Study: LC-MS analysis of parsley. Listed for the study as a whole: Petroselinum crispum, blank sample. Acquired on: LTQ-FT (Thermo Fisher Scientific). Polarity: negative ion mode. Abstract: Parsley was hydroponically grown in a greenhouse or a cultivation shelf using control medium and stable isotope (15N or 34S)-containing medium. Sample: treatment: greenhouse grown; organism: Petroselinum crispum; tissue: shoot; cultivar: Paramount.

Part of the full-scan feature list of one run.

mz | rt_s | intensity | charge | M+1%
487.0907 | 2461 | 3.6e4 | 1 | 31
199.0978 | 2461 | 3.0e4 | - | -
873.4048 | 2461 | 1.3e4 | - | -
487.1469 | 2464 | 7.7e4 | 1 | 22
707.3119 | 2464 | 4.8e4 | - | -
711.3468 | 2464 | 3.9e4 | 1 | 37
713.3593 | 2464 | 3.8e4 | 1 | 41
401.1094 | 2464 | 2.4e4 | - | -
625.1434 | 2464 | 1.9e4 | - | -
451.1827 | 2464 | 1.6e4 | - | -
376.1680 | 2464 | 1.3e4 | - | -
413.1455 | 2468 | 1.5e5 | 1 | 23
827.2971 | 2468 | 1.1e5 | 1 | 49
679.3372 | 2468 | 1.1e5 | 1 | 31
605.1514 | 2468 | 8.5e4 | 1 | 30
875.3514 | 2468 | 7.6e4 | 1 | 41
759.3069 | 2468 | 6.1e4 | - | -
567.2651 | 2468 | 3.9e4 | - | -
327.1454 | 2468 | 3.1e4 | - | -
479.1205 | 2468 | 3.0e4 | - | -
813.3596 | 2468 | 2.7e4 | - | -
547.1996 | 2468 | 2.5e4 | - | -
743.3107 | 2468 | 2.4e4 | - | -
594.2080 | 2468 | 1.6e4 | - | -
595.2211 | 2468 | 1.5e4 | - | -
309.1556 | 2468 | 1.4e4 | - | -
445.2112 | 2471 | 1.2e5 | 1 | 20
471.2441 | 2471 | 1.1e5 | - | -
561.1814 | 2471 | 6.0e4 | 1 | 28
573.1457 | 2471 | 2.6e4 | - | -
479.2152 | 2471 | 2.4e4 | - | -
493.1943 | 2471 | 1.8e4 | - | -
355.1028 | 2471 | 1.6e4 | - | -
629.2481 | 2475 | 1.4e5 | 1 | 36
365.1820 | 2475 | 8.4e4 | - | -
565.2501 | 2475 | 6.7e4 | 1 | 30
587.1639 | 2475 | 3.8e4 | 1 | 28
1275.3844 | 2475 | 1.7e4 | - | -
871.3771 | 2475 | 1.5e4 | - | -
508.3153 | 2475 | 1.0e4 | - | -
503.1767 | 2478 | 7.6e4 | - | -
519.1142 | 2478 | 5.5e4 | - | -
855.3898 | 2478 | 3.2e4 | - | -
543.1725 | 2478 | 2.3e4 | - | -
598.2403 | 2478 | 9.6e3 | - | -
631.2585 | 2482 | 1.1e5 | 1 | 31
875.3142 | 2482 | 1.0e5 | 1 | 48
385.1140 | 2482 | 6.5e4 | - | -
613.2105 | 2482 | 5.3e4 | - | -
485.2239 | 2482 | 3.4e4 | - | -
767.1637 | 2482 | 2.7e4 | - | -
685.3190 | 2482 | 1.4e4 | - | -
715.2456 | 2486 | 9.4e4 | 1 | 36
497.2234 | 2486 | 5.6e4 | 1 | 21
623.2023 | 2486 | 4.5e4 | 1 | 29
733.2174 | 2486 | 4.4e4 | - | -
277.1295 | 2486 | 4.4e4 | - | -
519.2427 | 2486 | 2.8e4 | - | -
267.0880 | 2486 | 2.6e4 | - | -
697.2237 | 2486 | 2.6e4 | - | -
667.2816 | 2486 | 2.2e4 | - | -
401.1463 | 2486 | 2.1e4 | - | -
619.1806 | 2486 | 1.7e4 | - | -
483.2064 | 2486 | 1.4e4 | - | -
235.1190 | 2486 | 1.4e4 | - | -
823.1919 | 2490 | 1.4e5 | 1 | 45
643.2248 | 2490 | 1.2e5 | - | -
757.2551 | 2490 | 8.9e4 | 1 | 39
679.2823 | 2490 | 4.2e4 | 1 | 29
874.3054 | 2490 | 4.2e4 | - | -
959.3317 | 2490 | 4.1e4 | - | -
481.1937 | 2490 | 3.8e4 | - | -
163.0402 | 2490 | 2.8e4 | - | -
751.1923 | 2490 | 2.6e4 | - | -
850.3314 | 2490 | 1.6e4 | - | -
559.1649 | 2490 | 1.4e4 | - | -
321.1194 | 2490 | 1.3e4 | - | -
483.2097 | 2490 | 1.2e4 | - | -
841.2048 | 2493 | 1.1e5 | 1 | 43
791.2619 | 2493 | 3.2e4 | - | -
438.2402 | 2493 | 2.7e4 | - | -
347.1723 | 2493 | 2.6e4 | - | -
627.2480 | 2493 | 2.5e4 | - | -
473.2040 | 2493 | 1.6e4 | - | -
533.2197 | 2493 | 1.6e4 | - | -
475.2175 | 2493 | 1.4e4 | - | -
487.1464 | 2497 | 8.2e4 | 1 | 21
373.1867 | 2497 | 7.7e4 | 1 | 21
561.2193 | 2497 | 7.2e4 | - | -
683.3090 | 2497 | 5.5e4 | - | -
387.1664 | 2497 | 4.8e4 | - | -
417.1786 | 2497 | 4.8e4 | - | -
631.1921 | 2497 | 4.1e4 | 1 | 33
431.1559 | 2497 | 3.4e4 | - | -
443.1195 | 2497 | 3.0e4 | - | -
779.2762 | 2497 | 2.8e4 | - | -
816.4225 | 2497 | 2.2e4 | - | -
535.2361 | 2497 | 1.8e4 | - | -
926.4024 | 2497 | 1.7e4 | - | -
833.3445 | 2500 | 1.5e5 | 1 | 39
325.0929 | 2500 | 1.5e5 | 1 | 19
741.2586 | 2500 | 1.1e5 | 1 | 39
873.3016 | 2500 | 9.0e4 | - | -
754.2565 | 2500 | 6.4e4 | - | -
847.3237 | 2500 | 4.9e4 | - | -
807.3292 | 2500 | 4.5e4 | - | -
1033.4324 | 2500 | 4.0e4 | - | -
763.3411 | 2500 | 3.3e4 | - | -
779.2673 | 2500 | 2.9e4 | - | -
419.1927 | 2500 | 2.5e4 | - | -
849.3315 | 2500 | 2.4e4 | - | -
461.1125 | 2500 | 2.1e4 | - | -
831.3336 | 2500 | 2.0e4 | - | -
923.3743 | 2504 | 1.1e5 | - | -
927.3058 | 2504 | 5.7e4 | - | -
335.1713 | 2504 | 5.6e4 | - | -
880.3930 | 2504 | 5.2e4 | - | -
607.2598 | 2504 | 4.9e4 | - | -
539.2349 | 2504 | 3.7e4 | - | -
475.1722 | 2504 | 3.6e4 | - | -
671.2565 | 2504 | 2.8e4 | - | -
341.1237 | 2504 | 1.9e4 | - | -
802.3162 | 2504 | 1.8e4 | - | -
251.0781 | 2504 | 1.8e4 | - | -
311.0985 | 2504 | 1.6e4 | - | -
630.2052 | 2504 | 1.6e4 | - | -
973.3478 | 2509 | 1.4e5 | - | -
511.1451 | 2509 | 1.1e5 | 1 | 24
971.4366 | 2509 | 9.2e4 | 1 | 39
263.0927 | 2509 | 6.5e4 | - | -
497.1812 | 2509 | 3.2e4 | - | -
976.3725 | 2509 | 1.6e4 | - | -
221.0666 | 2509 | 1.5e4 | - | -
537.2200 | 2509 | 1.3e4 | - | -
307.1400 | 2513 | 1.5e5 | - | -
799.3005 | 2513 | 1.1e5 | 1 | 67
853.3728 | 2513 | 6.2e4 | 1 | 55
504.1511 | 2513 | 5.4e4 | - | -
639.2481 | 2513 | 5.1e4 | - | -
469.1353 | 2513 | 2.8e4 | - | -
525.2211 | 2517 | 5.4e4 | - | -
653.3041 | 2517 | 5.4e4 | - | -
463.1242 | 2517 | 5.1e4 | - | -
1035.4581 | 2517 | 3.5e4 | - | -
509.1283 | 2517 | 3.5e4 | - | -
191.0562 | 2517 | 3.4e4 | - | -
467.2139 | 2517 | 2.3e4 | - | -
496.1461 | 2517 | 1.9e4 | - | -
569.2236 | 2521 | 1.1e5 | - | -
473.1672 | 2521 | 9.7e4 | - | -
499.2390 | 2521 | 4.6e4 | - | -
361.1666 | 2521 | 4.2e4 | - | -
381.1323 | 2521 | 3.8e4 | - | -
453.2337 | 2521 | 3.2e4 | - | -
408.1506 | 2521 | 2.9e4 | - | -
491.0501 | 2521 | 2.6e4 | - | -
433.1357 | 2521 | 2.6e4 | - | -
297.1350 | 2521 | 2.4e4 | - | -
403.1613 | 2521 | 2.3e4 | - | -
429.2133 | 2521 | 1.6e4 | - | -
373.1516 | 2521 | 1.3e4 | - | -
393.1777 | 2525 | 1.5e5 | 1 | 18
679.1507 | 2525 | 1.4e5 | 1 | 37
737.3227 | 2525 | 1.3e5 | - | -
465.2342 | 2525 | 1.0e5 | 1 | 25
863.3163 | 2525 | 7.3e4 | 1 | 37
681.1672 | 2525 | 6.5e4 | 1 | 28
761.3245 | 2525 | 5.1e4 | - | -
837.3372 | 2525 | 4.9e4 | - | -
691.3179 | 2525 | 3.5e4 | - | -
857.4046 | 2525 | 3.2e4 | - | -
645.1958 | 2525 | 3.2e4 | - | -
681.2872 | 2525 | 2.9e4 | - | -
571.1867 | 2525 | 2.2e4 | - | -
389.1819 | 2525 | 1.6e4 | - | -
391.1974 | 2525 | 1.5e4 | - | -
833.3056 | 2529 | 1.4e5 | 1 | 45
489.2364 | 2529 | 1.3e5 | - | -
491.1776 | 2529 | 1.0e5 | - | -
655.1513 | 2529 | 9.0e4 | - | -
565.2498 | 2529 | 8.6e4 | 1 | 27
431.1925 | 2529 | 6.4e4 | - | -
765.2799 | 2529 | 5.3e4 | - | -
715.2447 | 2529 | 5.1e4 | - | -
445.1716 | 2529 | 5.0e4 | - | -
369.1190 | 2529 | 3.7e4 | - | -
413.1087 | 2529 | 3.4e4 | - | -
891.3486 | 2529 | 3.3e4 | - | -
809.2753 | 2529 | 2.8e4 | - | -
593.2866 | 2529 | 2.7e4 | - | -
979.3636 | 2534 | 1.3e5 | 1 | 54
835.3199 | 2534 | 8.9e4 | - | -
515.2706 | 2534 | 5.5e4 | - | -
385.1505 | 2534 | 3.9e4 | - | -
589.2511 | 2534 | 3.5e4 | - | -
825.3239 | 2534 | 2.5e4 | - | -
1033.4278 | 2534 | 2.4e4 | - | -
725.1964 | 2534 | 1.7e4 | - | -
971.4334 | 2538 | 8.5e4 | 1 | 39
375.1662 | 2538 | 6.6e4 | - | -
